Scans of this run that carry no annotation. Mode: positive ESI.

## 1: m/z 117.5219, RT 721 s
| peak_mz | Abund |
| :-: | :-: |
| 86.922 | 100.0 |

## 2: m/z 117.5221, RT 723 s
| peak_mz | Abund |
| :-: | :-: |
| 76.931 | 100.0 |
| 115.964 | 43.4 |

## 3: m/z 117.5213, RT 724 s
| peak_mz | Abund |
| :-: | :-: |
| 94.945 | 65.5 |
| 107.018 | 100.0 |

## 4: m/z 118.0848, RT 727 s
| peak_mz | Abund |
| :-: | :-: |
| 94.941 | 9.6 |
| 114.021 | 3.0 |
| 118.085 | 100.0 |

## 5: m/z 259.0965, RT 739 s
| peak_mz | Abund |
| :-: | :-: |
| 90.974 | 75.0 |
| 111.078 | 40.0 |
| 114.871 | 25.0 |
| 117.959 | 100.0 |
| 171.038 | 28.3 |
| 173.984 | 31.7 |
| 182.067 | 20.0 |
| 188.091 | 20.0 |
| 189.057 | 38.4 |
| 201.053 | 46.7 |
| 202.027 | 18.3 |
| 203.032 | 33.3 |
| 214.057 | 41.7 |
| 215.128 | 33.3 |
| 217.035 | 41.7 |
| 217.061 | 46.7 |
| 217.144 | 18.3 |
| 221.897 | 41.7 |
| 227.075 | 61.7 |
| 229.054 | 81.7 |
| 229.079 | 46.7 |
| 229.891 | 28.3 |
| 233.903 | 46.7 |
| 243.066 | 91.7 |
| 244.071 | 26.7 |
| 244.101 | 25.0 |
| 252.960 | 45.0 |

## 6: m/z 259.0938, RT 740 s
| peak_mz | Abund |
| :-: | :-: |
| 90.976 | 9.1 |
| 116.976 | 7.1 |
| 149.060 | 5.9 |
| 150.105 | 9.6 |
| 170.861 | 7.6 |
| 170.999 | 6.6 |
| 175.043 | 6.4 |
| 203.029 | 5.6 |
| 205.039 | 4.2 |
| 206.048 | 3.7 |
| 212.878 | 4.2 |
| 216.087 | 4.2 |
| 217.054 | 8.1 |
| 218.046 | 4.9 |
| 226.057 | 6.6 |
| 228.070 | 4.2 |
| 229.048 | 8.3 |
| 230.037 | 4.9 |
| 231.088 | 5.6 |
| 241.084 | 9.6 |
| 243.069 | 9.6 |
| 251.908 | 4.4 |
| 252.954 | 5.4 |
| 253.905 | 12.7 |
| 256.899 | 6.4 |
| 259.093 | 100.0 |

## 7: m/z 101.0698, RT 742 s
| peak_mz | Abund |
| :-: | :-: |
| 76.935 | 3.1 |
| 84.043 | 4.2 |
| 89.001 | 4.9 |
| 94.942 | 6.4 |
| 98.006 | 11.8 |
| 99.002 | 3.9 |
| 101.070 | 100.0 |

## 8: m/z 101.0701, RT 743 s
| peak_mz | Abund |
| :-: | :-: |
| 92.938 | 2.4 |
| 99.009 | 6.4 |
| 101.069 | 100.0 |

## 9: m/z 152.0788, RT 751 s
| peak_mz | Abund |
| :-: | :-: |
| 82.942 | 44.4 |
| 111.087 | 70.4 |
| 123.090 | 70.4 |
| 125.080 | 100.0 |
| 133.929 | 88.9 |
| 135.064 | 59.3 |

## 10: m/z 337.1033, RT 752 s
| peak_mz | Abund |
| :-: | :-: |
| 85.102 | 11.3 |
| 90.976 | 8.1 |
| 97.107 | 14.0 |
| 107.088 | 9.9 |
| 107.961 | 11.3 |
| 138.051 | 10.8 |
| 151.097 | 9.5 |
| 200.876 | 7.7 |
| 203.076 | 8.1 |
| 214.061 | 9.9 |
| 251.200 | 7.7 |
| 264.906 | 6.8 |
| 288.860 | 5.4 |
| 300.800 | 6.8 |
| 306.877 | 7.2 |
| 308.906 | 8.1 |
| 313.866 | 5.4 |
| 335.215 | 9.5 |
| 337.099 | 100.0 |

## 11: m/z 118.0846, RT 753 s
| peak_mz | Abund |
| :-: | :-: |
| 76.930 | 8.5 |
| 118.084 | 100.0 |

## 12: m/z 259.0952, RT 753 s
| peak_mz | Abund |
| :-: | :-: |
| 90.976 | 15.4 |
| 117.957 | 7.5 |
| 147.044 | 6.8 |
| 163.129 | 7.2 |
| 172.048 | 9.6 |
| 173.112 | 10.2 |
| 177.051 | 7.2 |
| 189.052 | 14.7 |
| 191.038 | 6.1 |
| 196.894 | 9.9 |
| 200.046 | 7.8 |
| 202.051 | 8.2 |
| 203.108 | 7.5 |
| 205.048 | 18.8 |
| 208.884 | 10.9 |
| 210.878 | 6.5 |
| 213.050 | 6.1 |
| 215.883 | 7.8 |
| 219.065 | 10.6 |
| 219.108 | 6.5 |
| 219.156 | 6.1 |
| 226.059 | 7.2 |
| 227.073 | 14.7 |
| 229.047 | 24.6 |
| 231.102 | 8.5 |
| 232.140 | 10.2 |
| 235.898 | 7.2 |
| 239.126 | 6.5 |
| 240.272 | 6.1 |
| 243.067 | 7.5 |
| 244.074 | 8.2 |
| 253.896 | 8.9 |
| 256.967 | 7.5 |
| 259.093 | 100.0 |

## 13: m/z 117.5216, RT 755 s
| peak_mz | Abund |
| :-: | :-: |
| 76.936 | 100.0 |
| 94.944 | 89.3 |
| 103.955 | 78.6 |

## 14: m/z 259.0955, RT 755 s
| peak_mz | Abund |
| :-: | :-: |
| 133.027 | 8.9 |
| 138.100 | 8.6 |
| 146.033 | 8.6 |
| 155.057 | 8.6 |
| 156.086 | 10.4 |
| 171.081 | 9.7 |
| 175.094 | 12.6 |
| 183.006 | 4.5 |
| 188.075 | 7.8 |
| 199.037 | 6.7 |
| 200.043 | 7.4 |
| 203.036 | 5.6 |
| 205.041 | 7.4 |
| 214.025 | 5.9 |
| 215.069 | 15.6 |
| 217.045 | 17.1 |
| 229.046 | 16.0 |
| 229.078 | 7.4 |
| 230.065 | 14.1 |
| 231.099 | 6.3 |
| 235.888 | 7.1 |
| 237.894 | 6.3 |
| 244.085 | 6.7 |
| 253.903 | 8.6 |
| 259.093 | 100.0 |

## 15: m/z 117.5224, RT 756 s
| peak_mz | Abund |
| :-: | :-: |
| 76.932 | 59.3 |
| 91.053 | 100.0 |
| 94.945 | 78.1 |

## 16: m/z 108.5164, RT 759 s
| peak_mz | Abund |
| :-: | :-: |
| 97.010 | 39.3 |
| 98.013 | 100.0 |
| 106.014 | 58.9 |

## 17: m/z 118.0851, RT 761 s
| peak_mz | Abund |
| :-: | :-: |
| 76.928 | 9.8 |
| 94.940 | 11.6 |
| 118.084 | 100.0 |

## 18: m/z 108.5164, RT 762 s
| peak_mz | Abund |
| :-: | :-: |
| 97.009 | 88.6 |
| 106.015 | 100.0 |

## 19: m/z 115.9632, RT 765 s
| peak_mz | Abund |
| :-: | :-: |
| 102.947 | 13.1 |
| 115.963 | 100.0 |

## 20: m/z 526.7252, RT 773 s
| peak_mz | Abund |
| :-: | :-: |
| 132.117 | 10.5 |
| 147.110 | 7.9 |
| 164.920 | 9.0 |
| 174.028 | 8.3 |
| 184.884 | 10.5 |
| 188.894 | 11.2 |
| 189.942 | 11.2 |
| 190.899 | 100.0 |
| 191.002 | 6.9 |
| 191.100 | 13.0 |
| 191.896 | 7.6 |
| 206.917 | 7.6 |
| 208.914 | 20.6 |
| 209.901 | 9.7 |
| 222.969 | 7.6 |
| 226.952 | 15.2 |
| 231.928 | 7.2 |
| 257.160 | 17.0 |
| 261.181 | 9.7 |
| 280.850 | 9.0 |
| 288.967 | 7.6 |
| 300.137 | 6.5 |
| 304.186 | 7.9 |
| 322.026 | 6.9 |
| 330.854 | 6.5 |
| 334.811 | 6.5 |
| 355.966 | 6.1 |
| 374.775 | 7.6 |
| 382.078 | 10.1 |
| 464.683 | 8.3 |
| 464.957 | 6.1 |
| 470.850 | 6.1 |
| 478.968 | 9.4 |
| 481.774 | 14.4 |
| 487.101 | 6.9 |
| 524.625 | 10.8 |

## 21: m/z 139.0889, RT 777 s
| peak_mz | Abund |
| :-: | :-: |
| 96.081 | 23.6 |
| 116.967 | 19.8 |
| 117.979 | 25.5 |
| 118.964 | 17.0 |
| 123.077 | 20.8 |
| 126.963 | 22.7 |
| 139.091 | 100.0 |

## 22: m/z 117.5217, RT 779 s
| peak_mz | Abund |
| :-: | :-: |
| 76.932 | 100.0 |
| 94.942 | 91.0 |

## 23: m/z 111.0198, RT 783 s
| peak_mz | Abund |
| :-: | :-: |
| 79.001 | 8.4 |
| 82.063 | 4.1 |
| 88.004 | 28.5 |
| 88.098 | 2.6 |
| 89.001 | 5.9 |
| 90.000 | 4.6 |
| 94.064 | 3.3 |
| 97.010 | 100.0 |
| 98.007 | 23.4 |
| 100.013 | 21.3 |
| 106.014 | 73.1 |
| 107.012 | 22.7 |
| 111.021 | 12.4 |

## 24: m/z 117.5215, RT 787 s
| peak_mz | Abund |
| :-: | :-: |
| 94.940 | 100.0 |
| 96.999 | 80.0 |
| 115.965 | 100.0 |

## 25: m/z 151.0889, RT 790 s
| peak_mz | Abund |
| :-: | :-: |
| 109.075 | 8.8 |
| 111.052 | 9.2 |
| 122.082 | 12.6 |
| 133.047 | 10.3 |
| 133.931 | 6.9 |
| 135.069 | 8.8 |
| 140.024 | 8.8 |
| 151.085 | 100.0 |

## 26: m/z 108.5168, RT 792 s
| peak_mz | Abund |
| :-: | :-: |
| 99.511 | 100.0 |

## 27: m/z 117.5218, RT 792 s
| peak_mz | Abund |
| :-: | :-: |
| 74.939 | 79.1 |
| 115.963 | 100.0 |

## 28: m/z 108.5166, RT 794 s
| peak_mz | Abund |
| :-: | :-: |
| 97.007 | 100.0 |

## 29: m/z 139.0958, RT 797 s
| peak_mz | Abund |
| :-: | :-: |
| 114.088 | 16.4 |
| 116.970 | 12.3 |
| 120.082 | 9.4 |
| 122.068 | 17.5 |
| 126.965 | 15.2 |
| 139.093 | 100.0 |

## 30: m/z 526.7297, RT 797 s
| peak_mz | Abund |
| :-: | :-: |
| 80.946 | 13.2 |
| 82.948 | 9.4 |
| 89.060 | 6.5 |
| 180.946 | 5.9 |
| 183.177 | 5.9 |
| 188.902 | 5.9 |
| 190.901 | 100.0 |
| 191.898 | 16.8 |
| 193.057 | 9.1 |
| 202.905 | 10.0 |
| 208.889 | 8.5 |
| 208.910 | 9.1 |
| 210.104 | 7.1 |
| 210.981 | 8.2 |
| 222.910 | 7.9 |
| 240.883 | 8.2 |
| 268.276 | 7.4 |
| 270.087 | 5.6 |
| 273.134 | 7.4 |
| 294.938 | 7.1 |
| 299.123 | 7.6 |
| 320.850 | 5.3 |
| 322.807 | 6.5 |
| 324.815 | 5.3 |
| 357.150 | 8.5 |
| 357.187 | 5.9 |
| 362.819 | 5.6 |
| 370.788 | 9.1 |
| 386.740 | 6.2 |
| 479.236 | 5.9 |
| 481.688 | 7.4 |
| 496.763 | 5.6 |
| 499.785 | 7.9 |
| 501.724 | 6.5 |
| 521.106 | 5.6 |
| 525.181 | 8.5 |

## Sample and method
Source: Citrus sinensis
Instrument: maXis 4G
Preparation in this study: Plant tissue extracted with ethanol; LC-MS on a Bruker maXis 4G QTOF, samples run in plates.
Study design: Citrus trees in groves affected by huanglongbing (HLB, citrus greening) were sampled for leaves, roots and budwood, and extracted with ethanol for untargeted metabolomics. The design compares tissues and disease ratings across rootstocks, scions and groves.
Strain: Temple
Hlb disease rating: 3
Material: Budwood
Genotype: rootstock: Cleopatra Mandarin
Dataset: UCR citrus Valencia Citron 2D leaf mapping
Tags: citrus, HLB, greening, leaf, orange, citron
